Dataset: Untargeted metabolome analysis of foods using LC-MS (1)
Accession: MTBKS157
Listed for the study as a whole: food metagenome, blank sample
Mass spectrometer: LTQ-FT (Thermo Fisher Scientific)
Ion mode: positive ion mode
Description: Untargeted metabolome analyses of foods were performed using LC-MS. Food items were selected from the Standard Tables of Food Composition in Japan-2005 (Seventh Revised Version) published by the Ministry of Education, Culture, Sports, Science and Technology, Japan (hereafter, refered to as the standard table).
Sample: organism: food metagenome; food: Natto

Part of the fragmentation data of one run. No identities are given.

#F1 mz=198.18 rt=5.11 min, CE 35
69.036 (173), 70.982 (83), 72.015 (168), 80.987 (360), 83.046 (696), 85.871 (119), 93.039 (399), 94.944 (235), 96.914 (866), 99.950 (211), 107.045 (472), 108.997 (135), 110.932 (366), 113.948 (132), 121.034 (592), 124.927 (120), 127.977 (399), 129.875 (85), 135.111 (116), 139.077 (109), 152.135 (260), 152.969 (76), 156.008 (360), 156.874 (678), 162.975 (169), 170.209 (999), 180.068 (919), 181.088 (728)

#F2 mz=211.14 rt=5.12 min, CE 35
69.994 (66), 85.936 (259), 127.021 (30), 138.055 (64), 155.070 (151), 168.956 (45), 183.155 (999), 193.110 (92), 194.163 (149)

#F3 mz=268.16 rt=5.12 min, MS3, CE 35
212.082 (999), 252.111 (71)

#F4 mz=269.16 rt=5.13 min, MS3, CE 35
212.104 (281), 213.164 (999), 253.153 (79)

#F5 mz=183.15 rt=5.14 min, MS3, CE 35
127.174 (151), 138.088 (460), 155.110 (999)

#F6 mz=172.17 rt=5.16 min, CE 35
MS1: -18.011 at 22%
101.982 (40), 126.088 (65), 129.988 (94), 130.913 (999), 144.102 (139), 151.121 (69), 153.914 (277)

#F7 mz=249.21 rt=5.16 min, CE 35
116.937 (114), 173.068 (999), 174.958 (138), 202.965 (253), 208.004 (52), 221.055 (145), 230.943 (233)

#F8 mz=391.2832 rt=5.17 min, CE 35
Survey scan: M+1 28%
114.057 (37), 145.129 (40), 148.978 (999), 150.026 (513), 167.036 (565), 167.981 (101), 187.135 (45), 227.130 (64), 230.274 (91), 258.319 (68), 261.064 (377), 261.777 (255), 279.175 (627), 279.884 (525), 346.109 (93), 351.065 (320), 364.420 (87), 369.314 (34), 373.880 (121), 375.200 (42)

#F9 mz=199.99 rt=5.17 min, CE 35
154.065 (96), 156.027 (41), 158.842 (999), 171.156 (56), 172.155 (50), 181.927 (104), 182.997 (36)

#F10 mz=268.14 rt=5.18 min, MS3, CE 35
212.105 (999), 252.328 (77)

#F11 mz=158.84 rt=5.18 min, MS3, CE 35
96.882 (999), 112.846 (33), 114.920 (224), 117.938 (48), 128.837 (40)

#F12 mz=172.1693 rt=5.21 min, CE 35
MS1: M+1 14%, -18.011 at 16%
112.056 (46), 112.959 (46), 126.112 (91), 127.142 (85), 129.953 (89), 130.912 (999), 143.991 (202), 153.967 (232), 155.007 (39)

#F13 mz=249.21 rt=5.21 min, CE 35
114.893 (303), 173.086 (999), 174.876 (105), 188.878 (32), 203.007 (117), 207.844 (58), 221.040 (57), 230.995 (150)

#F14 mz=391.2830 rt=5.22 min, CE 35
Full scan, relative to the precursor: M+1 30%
116.092 (95), 149.063 (999), 149.952 (893), 167.037 (402), 167.906 (328), 181.129 (33), 261.180 (113), 261.808 (103), 266.947 (63), 271.223 (50), 279.010 (928), 280.070 (681), 287.286 (31), 301.201 (126), 308.183 (60), 317.815 (43), 345.864 (86), 348.381 (139), 350.887 (428), 360.698 (58), 369.256 (74), 382.877 (76)

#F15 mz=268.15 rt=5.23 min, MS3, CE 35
212.081 (999), 252.190 (67)

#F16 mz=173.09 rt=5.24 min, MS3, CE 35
114.916 (877), 116.947 (999)

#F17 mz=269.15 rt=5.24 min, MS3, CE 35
167.187 (38), 212.171 (512), 213.108 (999), 253.118 (174)

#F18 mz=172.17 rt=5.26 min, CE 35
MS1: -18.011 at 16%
112.954 (150), 125.911 (68), 126.999 (86), 129.918 (100), 130.912 (999), 144.027 (177), 153.955 (308), 154.990 (112)

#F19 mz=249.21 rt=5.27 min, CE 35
116.835 (52), 172.902 (999), 174.904 (57), 193.117 (31), 203.110 (97), 221.130 (51), 231.015 (135)

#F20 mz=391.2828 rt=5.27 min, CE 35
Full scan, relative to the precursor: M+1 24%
148.984 (999), 149.993 (573), 166.010 (66), 166.927 (554), 167.827 (118), 195.890 (32), 212.888 (70), 230.192 (74), 260.824 (161), 279.248 (620), 280.033 (874), 351.095 (87), 359.148 (241), 371.980 (30), 375.318 (60), 383.060 (132)

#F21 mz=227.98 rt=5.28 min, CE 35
86.009 (63), 182.164 (470), 183.191 (92), 186.241 (57), 186.869 (999), 199.117 (379), 200.176 (112), 209.241 (42), 210.070 (67), 211.099 (68)

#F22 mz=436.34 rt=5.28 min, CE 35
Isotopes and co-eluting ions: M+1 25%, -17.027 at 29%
390.452 (113), 391.193 (999), 407.662 (45), 422.374 (58)

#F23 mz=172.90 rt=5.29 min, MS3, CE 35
115.097 (317), 116.740 (999)

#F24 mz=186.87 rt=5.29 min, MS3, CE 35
96.874 (100), 114.832 (417), 124.908 (578), 142.823 (344), 145.979 (999), 163.989 (252)

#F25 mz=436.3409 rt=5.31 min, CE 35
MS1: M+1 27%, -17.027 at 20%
353.347 (41), 391.068 (999), 418.309 (67)

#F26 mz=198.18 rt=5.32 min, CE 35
82.874 (510), 86.057 (60), 92.909 (126), 93.942 (130), 94.936 (266), 96.935 (552), 107.067 (312), 109.114 (774), 110.963 (409), 121.008 (178), 124.981 (211), 128.042 (109), 135.050 (614), 139.186 (369), 140.159 (82), 140.989 (133), 144.120 (100), 152.046 (184), 155.940 (40), 156.911 (999), 170.188 (751), 179.978 (403), 181.030 (40)

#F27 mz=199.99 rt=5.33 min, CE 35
84.104 (169), 85.109 (55), 93.988 (237), 97.024 (53), 98.039 (123), 100.089 (82), 107.984 (170), 109.929 (133), 114.136 (49), 120.931 (109), 123.840 (58), 125.033 (61), 126.116 (211), 128.091 (98), 130.013 (235), 140.937 (79), 143.074 (118), 151.885 (99), 153.153 (77), 153.980 (806), 155.923 (999), 162.946 (91), 169.935 (50), 172.094 (410), 176.852 (249), 180.900 (164), 181.998 (901), 183.144 (85)

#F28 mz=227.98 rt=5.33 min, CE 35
86.003 (71), 154.110 (46), 171.084 (41), 182.188 (605), 183.100 (135), 186.825 (999), 199.114 (360), 200.066 (64), 210.119 (75), 211.082 (93)

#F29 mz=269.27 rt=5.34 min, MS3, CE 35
184.894 (59), 212.235 (256), 213.114 (999), 253.117 (79)

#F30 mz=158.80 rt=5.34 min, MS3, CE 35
96.857 (999), 112.861 (49), 114.872 (283)

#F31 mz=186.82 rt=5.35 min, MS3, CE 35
96.849 (183), 99.735 (38), 114.722 (433), 124.924 (338), 128.894 (30), 142.913 (312), 145.918 (999), 164.045 (72), 183.994 (35)

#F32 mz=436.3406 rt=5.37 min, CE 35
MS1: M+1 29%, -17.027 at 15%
323.245 (33), 391.143 (999), 395.101 (47), 419.274 (57)

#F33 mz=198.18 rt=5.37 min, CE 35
68.995 (97), 71.004 (96), 71.963 (206), 78.999 (221), 80.977 (269), 82.910 (999), 92.925 (285), 94.927 (129), 96.875 (634), 99.985 (380), 107.098 (402), 109.940 (188), 110.975 (362), 113.962 (366), 121.019 (866), 123.083 (137), 125.094 (226), 128.100 (409), 137.100 (157), 142.079 (127), 149.979 (96), 151.989 (296), 156.095 (141), 156.949 (905), 163.160 (178), 170.148 (222), 177.024 (98), 180.102 (559)

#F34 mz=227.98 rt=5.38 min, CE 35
85.913 (52), 182.054 (435), 183.131 (124), 186.888 (999), 199.108 (380), 200.216 (106), 210.179 (120), 211.065 (92)

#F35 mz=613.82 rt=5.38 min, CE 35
369.434 (214), 397.059 (181), 508.275 (606), 540.700 (139), 542.946 (86), 560.428 (381), 565.313 (999), 584.025 (177), 592.446 (391), 595.515 (148), 596.405 (292), 605.667 (233)

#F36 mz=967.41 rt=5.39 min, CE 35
589.506 (324), 688.764 (311), 709.270 (140), 802.792 (140), 803.928 (351), 900.169 (275), 922.691 (235), 949.127 (999), 951.229 (218), 954.283 (246)

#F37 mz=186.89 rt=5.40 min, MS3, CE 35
96.913 (89), 114.895 (227), 124.895 (285), 130.881 (46), 142.897 (188), 145.785 (999), 163.759 (71)

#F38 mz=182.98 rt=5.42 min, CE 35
141.896 (999), 155.117 (31), 165.063 (39)

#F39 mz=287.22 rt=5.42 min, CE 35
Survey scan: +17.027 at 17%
124.880 (193), 162.906 (54), 174.166 (90), 174.916 (133), 178.911 (232), 189.100 (274), 199.021 (267), 201.934 (37), 211.168 (86), 223.108 (106), 225.031 (715), 226.255 (81), 231.169 (73), 241.072 (320), 245.021 (395), 246.069 (464), 247.108 (84), 248.805 (34), 251.301 (58), 258.208 (197), 264.009 (116), 267.127 (362), 269.027 (999), 270.063 (155), 272.290 (54), 273.159 (54), 278.175 (59)

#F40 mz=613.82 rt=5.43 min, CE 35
331.274 (58), 350.348 (102), 387.145 (190), 411.349 (199), 483.525 (46), 499.080 (276), 522.919 (70), 523.636 (122), 533.408 (188), 559.881 (95), 569.654 (283), 572.297 (153), 583.685 (125), 586.753 (290), 593.201 (204), 597.412 (295), 600.748 (114), 605.617 (999)

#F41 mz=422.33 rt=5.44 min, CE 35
260.307 (61), 381.703 (65), 384.925 (96), 391.102 (999), 403.993 (48), 408.320 (73)

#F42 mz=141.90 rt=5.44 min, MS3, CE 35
97.775 (999), 113.934 (52)

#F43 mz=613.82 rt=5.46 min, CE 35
264.172 (886), 270.948 (156), 451.536 (297), 452.301 (260), 457.054 (252), 464.126 (102), 485.716 (606), 539.174 (149), 554.715 (102), 567.694 (209), 569.440 (310), 572.312 (982), 572.963 (115), 586.048 (999)

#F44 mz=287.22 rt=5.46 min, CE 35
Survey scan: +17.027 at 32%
97.042 (78), 131.941 (182), 135.078 (222), 141.986 (488), 149.057 (87), 174.835 (665), 182.996 (238), 187.013 (449), 189.074 (339), 198.907 (320), 200.142 (57), 210.950 (73), 212.924 (269), 223.063 (201), 224.968 (319), 226.154 (312), 226.970 (105), 241.145 (779), 241.938 (62), 242.903 (64), 245.917 (567), 251.173 (254), 251.992 (120), 263.826 (219), 266.928 (230), 269.227 (999), 270.278 (128), 278.170 (116)

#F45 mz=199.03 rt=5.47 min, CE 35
81.116 (77), 95.020 (33), 96.957 (228), 98.024 (49), 107.032 (50), 109.032 (40), 111.000 (107), 120.940 (100), 125.132 (95), 135.134 (59), 139.945 (79), 141.974 (69), 153.005 (96), 154.982 (999), 157.883 (397), 163.069 (186), 171.208 (218), 181.094 (603)

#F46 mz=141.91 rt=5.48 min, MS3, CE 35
97.854 (999), 113.889 (57)

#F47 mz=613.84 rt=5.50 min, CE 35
268.069 (222), 319.838 (275), 384.408 (554), 451.791 (918), 508.436 (580), 522.131 (346), 554.508 (98), 570.394 (775), 578.470 (435), 593.435 (999), 595.815 (186), 606.688 (346)

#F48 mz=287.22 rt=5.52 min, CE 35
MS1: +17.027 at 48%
147.119 (226), 164.968 (142), 174.882 (155), 199.190 (511), 215.835 (69), 223.003 (180), 225.158 (46), 229.030 (136), 241.130 (526), 242.172 (89), 244.262 (167), 245.929 (406), 269.240 (999)

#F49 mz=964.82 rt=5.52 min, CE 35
589.377 (999)

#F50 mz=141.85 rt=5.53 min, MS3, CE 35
97.802 (999), 113.803 (46)

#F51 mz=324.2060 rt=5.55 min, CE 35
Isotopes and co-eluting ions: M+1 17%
268.210 (999)
